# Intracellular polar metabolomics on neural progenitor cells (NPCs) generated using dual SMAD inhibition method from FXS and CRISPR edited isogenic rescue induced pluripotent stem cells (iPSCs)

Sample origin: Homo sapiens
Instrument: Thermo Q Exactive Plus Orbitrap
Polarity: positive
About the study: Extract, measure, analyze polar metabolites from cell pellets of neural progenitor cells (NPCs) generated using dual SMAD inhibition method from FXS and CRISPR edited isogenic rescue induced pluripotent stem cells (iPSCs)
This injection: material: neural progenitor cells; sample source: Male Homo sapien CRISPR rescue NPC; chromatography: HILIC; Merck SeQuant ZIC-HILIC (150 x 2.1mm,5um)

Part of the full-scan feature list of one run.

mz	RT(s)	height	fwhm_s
123.092	304	2.7e5	60
159.028	304	1.6e5	17
147.092	304	1.4e5	23
149.107	304	1.2e5	16
178.097	304	9.3e4	19
201.052	304	8.4e4	9
156.102	304	8.2e4	13
172.144	304	6.9e4	20
250.080	305	5.4e5	19
170.065	305	9.7e4	23
138.049	305	8.0e4	9
98.985	305	6.5e4	9
266.054	307	5.1e5	14
155.081	307	3.0e5	140
97.992	307	1.9e5	71
125.038	307	1.5e5	53
117.139	307	1.2e5	14
141.051	307	1.2e5	48
455.188	308	6.8e5	13
183.113	308	2.4e5	103
179.081	308	2.0e5	114
101.108	308	1.5e5	87
146.027	308	1.5e5	16
101.071	308	1.5e5	108
136.056	308	1.4e5	24
214.107	308	1.3e5	53
113.048	308	1.3e5	14
147.055	308	1.0e5	31
254.102	308	9.5e4	56
296.099	308	9.5e4	31
161.096	308	8.5e4	11
229.101	308	6.8e4	10
102.092	309	3.1e5	123
96.081	309	2.7e5	67
186.076	309	1.8e5	80
154.097	309	1.5e5	107
268.084	309	1.3e5	46
332.193	309	1.2e5	16
82.014	309	8.6e4	21
194.085	311	5.0e5	26
154.134	311	3.1e5	67
200.176	311	2.5e5	14
177.102	311	1.8e5	53
192.113	311	1.6e5	46
268.128	311	1.0e5	11
182.092	311	8.9e4	16
206.117	311	8.6e4	10
259.129	311	7.6e4	27
228.098	312	6.5e5	21
120.102	312	2.7e5	16
114.103	312	2.4e5	53
197.092	312	2.0e5	58
107.061	312	1.9e5	90
180.065	312	1.7e5	70
236.091	312	1.5e5	54
87.056	312	1.2e5	30
164.038	312	1.1e5	9
217.097	312	9.9e4	19
73.085	312	9.4e4	46
220.108	312	8.7e4	10
142.134	312	6.5e4	23
178.108	312	6.5e4	7
220.040	312	5.2e4	13
87.092	314	7.5e5	48
164.067	314	3.8e5	68
302.123	314	1.1e5	16
142.106	314	1.0e5	20
230.102	315	1.5e5	103
176.066	315	1.4e5	9
236.124	315	1.1e5	7
221.186	315	7.5e4	9
132.150	315	7.2e4	11
211.144	315	7.1e4	13
126.091	317	1.4e5	75
177.066	317	8.4e4	17
73.077	318	5.6e5	103
144.102	318	4.7e5	24
169.097	318	4.5e5	152
98.072	318	4.2e5	138
144.113	318	2.5e5	26
133.076	318	2.1e5	43
142.097	318	1.8e5	58
128.118	318	1.8e5	67
135.092	318	1.7e5	63
118.091	318	1.6e5	21
137.107	318	1.4e5	13
118.123	318	1.3e5	111
167.154	318	1.2e5	43
255.155	318	1.1e5	43
235.080	318	1.0e5	11
150.103	318	1.0e5	30
203.081	318	1.0e5	19
250.118	318	1.0e5	13
282.119	318	9.4e4	31
148.116	318	6.9e4	11
126.103	319	7.6e5	46
199.108	319	4.5e5	204
150.077	319	3.6e5	115
130.123	319	3.5e5	93
262.165	319	1.9e5	24
146.165	319	1.8e5	44
252.144	319	1.8e5	20
203.103	319	1.7e5	24
339.373	319	1.6e5	38
168.113	319	1.6e5	110
175.086	319	1.6e5	28
167.118	319	1.5e5	70
223.165	319	1.5e5	28
184.181	319	1.3e5	57
428.275	319	1.3e5	53
182.165	319	1.2e5	56
177.095	319	1.0e5	53
108.081	319	8.9e4	10
151.087	321	3.0e5	64
283.070	321	2.7e5	7
206.081	321	2.2e5	27
472.176	321	2.1e5	6
178.086	321	1.6e5	34
221.092	322	2.7e5	18
227.114	322	2.1e5	9
205.097	322	1.8e5	87
99.056	322	1.7e5	180
197.128	322	1.4e5	34
213.123	324	5.1e5	60
203.175	324	3.4e5	48
84.045	324	2.9e5	16
222.112	324	1.9e5	51
198.124	324	1.8e5	11
193.155	324	1.4e5	28
216.087	324	1.3e5	17
243.134	324	1.1e5	78
153.102	325	5.2e5	16
158.081	325	5.1e5	61
198.080	325	4.2e5	54
76.076	325	4.1e5	16
342.169	325	3.4e5	7
180.077	325	3.1e5	13
345.196	325	2.8e5	11
396.227	325	2.5e5	7
302.114	325	1.6e5	9
201.087	325	1.4e5	13
156.077	326	5.7e5	10
227.139	326	2.3e5	48
726.288	328	3.8e5	8
247.166	329	8.3e5	134
166.097	329	8.0e5	160
152.057	329	7.5e5	14
91.055	329	7.4e5	6
285.167	329	7.3e5	27
186.124	329	5.1e5	124
152.082	329	3.8e5	17
143.118	329	3.3e5	8
139.018	329	3.3e5	104
239.157	329	3.2e5	10
90.055	329	3.1e5	18
184.073	329	2.6e5	10
81.920	329	2.2e5	7
953.902	331	4.3e5	18
286.159	331	4.1e5	23
977.382	331	3.5e5	25
211.108	331	2.4e5	124
184.060	331	1.7e5	11
152.037	332	7.4e5	16
85.029	332	3.0e5	18
199.084	332	2.6e5	16
79.477	332	2.4e5	14
436.185	334	7.8e5	17
406.167	334	5.1e5	13
409.211	334	3.2e5	28
81.976	334	2.2e5	7
174.149	335	7.9e5	20
119.300	335	4.8e5	16
607.739	335	4.2e5	25
261.076	336	4.3e5	21
242.098	336	4.3e5	18
106.086	336	3.3e5	17
506.203	338	8.0e5	24
79.478	338	3.7e5	11
138.066	338	1.9e5	91
312.195	341	6.3e5	20
137.046	341	6.3e5	20
138.091	341	4.9e5	6
133.076	341	3.2e5	10
754.258	341	2.9e5	14
374.160	341	2.9e5	33
81.920	341	1.9e5	11
726.286	342	5.7e5	8
734.275	342	4.7e5	13
311.118	342	3.9e5	31
302.102	342	3.2e5	8
533.124	342	2.8e5	11
84.045	342	2.8e5	26
142.086	342	2.3e5	28
608.737	342	1.7e5	7
739.282	343	6.6e5	30
118.091	343	2.7e5	20
188.092	343	2.0e5	48
160.097	343	1.8e5	51
607.238	345	7.4e5	8
102.055	345	7.0e5	18
